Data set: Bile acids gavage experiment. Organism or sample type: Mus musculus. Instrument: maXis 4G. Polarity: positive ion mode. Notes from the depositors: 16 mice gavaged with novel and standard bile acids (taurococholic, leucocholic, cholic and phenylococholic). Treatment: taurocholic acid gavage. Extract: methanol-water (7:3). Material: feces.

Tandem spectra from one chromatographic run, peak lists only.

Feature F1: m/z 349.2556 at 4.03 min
207.0779   18
211.0749   36
225.0922   81
226.0962   18
249.0949   35
253.0861   100
267.1008   41
271.0961   87
277.0831   35
295.0991   22

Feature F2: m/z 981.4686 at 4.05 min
482.2634   18
500.2669   13
567.3143   21
568.3171   13
597.3306   41
598.3295   13
633.3513   30
634.3509   14
651.3563   100
652.3567   37

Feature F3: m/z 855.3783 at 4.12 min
315.1392   9
323.0906   36
324.0941   12
439.1845   19
440.1887   9
479.1773   15
575.2391   24
603.2305   100
604.2312   37
855.3658   14

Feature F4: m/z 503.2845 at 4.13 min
100.0803   6
112.1162   16
116.0738   24
120.0837   24
169.1355   37
197.1316   6
213.1589   100
214.1644   14
241.1531   19
263.1380   18

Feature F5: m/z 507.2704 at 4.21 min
85.0333   22
126.0244   52
137.1001   28
185.1354   37
203.1419   38
221.1533   53
381.2735   27
382.2573   100
383.2551   25
507.2716   50

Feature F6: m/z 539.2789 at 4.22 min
84.0871   10
129.1044   16
130.0897   11
148.0056   100
181.0977   39
248.1757   55
484.2469   18
501.3665   11
502.2607   20
537.3865   11

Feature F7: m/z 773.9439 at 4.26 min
126.0245   6
462.2625   20
463.2688   9
480.2766   100
481.2784   23
482.2752   10
483.2889   5
498.2868   20
499.2746   5
516.2938   15

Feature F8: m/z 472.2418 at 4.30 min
120.0863   3
124.0761   6
168.0698   4
180.1035   100
181.1053   12
303.1702   9
345.1765   4
347.1594   10
348.1609   3

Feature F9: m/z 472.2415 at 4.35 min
124.0820   3
168.0689   4
180.1026   100
181.1053   15
303.1664   6
347.1580   11

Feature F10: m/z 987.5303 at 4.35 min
303.1695   10
347.1568   12
348.1754   8
468.3069   9
469.3127   6
472.2427   100
473.2465   22
480.2859   6
538.2812   9
612.3300   7

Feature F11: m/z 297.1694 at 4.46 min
96.0848   16
110.0645   15
124.0784   29
136.0797   15
164.0735   35
180.1005   16
211.1266   16
225.1402   21
285.1592   100
286.1614   18

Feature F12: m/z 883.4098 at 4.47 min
250.1387   12
267.1687   16
323.0900   71
422.1617   15
439.1805   45
493.2098   14
589.2595   21
590.2561   13
617.2470   100
618.2506   46

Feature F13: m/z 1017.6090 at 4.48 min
204.0923   7
295.2196   6
480.2734   5
585.3094   5
591.3262   6
592.3180   10
593.3334   100
594.3353   41
595.3337   16
617.3275   5

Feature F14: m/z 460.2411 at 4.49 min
116.0727   17
120.0844   100
121.0878   13
159.1199   16
166.0875   10
170.1192   47
263.1411   18
285.1577   11
343.1740   10
344.1705   11

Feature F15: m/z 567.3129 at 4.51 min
86.1031   13
120.0845   19
191.0809   16
228.1484   14
234.1476   35
259.1079   21
311.1733   100
312.1810   19
565.3696   14
567.3179   49

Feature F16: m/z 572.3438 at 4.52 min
175.1169   21
199.1828   51
227.1762   27
263.1374   26
283.1670   20
293.1470   20
342.1971   26
355.2612   100
356.2643   26
373.2697   45

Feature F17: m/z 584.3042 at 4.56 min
120.0836   100
182.0796   26
183.0869   16
251.1704   17
259.1062   62
295.1635   35
323.1613   29
424.2236   30
426.2249   17
452.2148   26

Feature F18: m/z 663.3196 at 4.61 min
86.1026   19
116.0760   33
229.1529   19
276.0848   19
294.0940   89
295.0964   28
322.0909   100
324.0986   16
407.1783   17
435.1737   73

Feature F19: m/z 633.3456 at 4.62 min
86.1011   9
116.0727   9
177.0573   12
229.1540   16
264.1227   100
265.1308   16
377.2040   60
378.2075   9
405.1972   22
631.3353   8

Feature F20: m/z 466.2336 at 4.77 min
86.1012   13
112.0797   30
124.1144   11
169.1346   20
172.1199   12
181.1341   61
182.1372   13
225.1583   100
226.1606   17
228.0451   12

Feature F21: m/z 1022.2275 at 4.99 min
355.2613   32
356.2641   10
373.2716   100
374.2754   26
391.2823   60
392.2871   17
409.2917   20
817.5822   56
818.5838   30
819.5864   9

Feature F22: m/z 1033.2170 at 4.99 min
355.2607   30
373.2707   100
374.2732   23
391.2827   53
409.2917   30
426.3182   35
431.2729   45
817.5823   44
818.5830   28
839.5632   28

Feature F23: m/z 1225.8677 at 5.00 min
355.2612   11
373.2717   40
374.2747   11
391.2818   30
392.2863   8
409.2925   14
410.2941   3
817.5801   100
818.5846   53
819.5875   14

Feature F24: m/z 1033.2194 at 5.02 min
355.2637   25
373.2719   100
374.2730   20
391.2802   38
392.2912   17
426.3257   32
431.2769   56
817.5798   48
818.5850   22
839.5671   31

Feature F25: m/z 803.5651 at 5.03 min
295.2240   5
323.2315   7
341.2457   100
342.2521   24
355.2595   13
359.2549   39
360.2577   11
373.2737   17
377.2736   9
395.2877   15

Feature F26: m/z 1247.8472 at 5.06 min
373.2717   14
374.2702   7
391.2831   7
426.3195   7
431.2755   100
432.2775   29
433.2822   7
449.2844   5
839.5684   9
840.5689   6

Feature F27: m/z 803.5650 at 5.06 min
295.2280   18
341.2429   86
342.2506   40
355.2598   54
359.2567   100
373.2702   77
374.2765   20
377.2674   28
395.2886   43
397.1741   20

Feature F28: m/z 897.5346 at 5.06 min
337.2502   7
355.2615   90
356.2665   28
373.2726   100
374.2769   36
389.2693   7
391.2896   10
392.2890   7
431.2727   10
489.3175   15

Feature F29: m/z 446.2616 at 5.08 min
105.0715   10
124.0787   85
137.0630   13
140.1085   100
147.1163   13
157.1048   11
171.1165   13
187.1424   10
253.1893   41
446.2632   15

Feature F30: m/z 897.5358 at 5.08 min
353.2468   8
355.2614   84
356.2638   22
361.2831   8
373.2682   100
374.2742   29
379.2912   22
431.2799   14
489.3213   17
491.3001   8
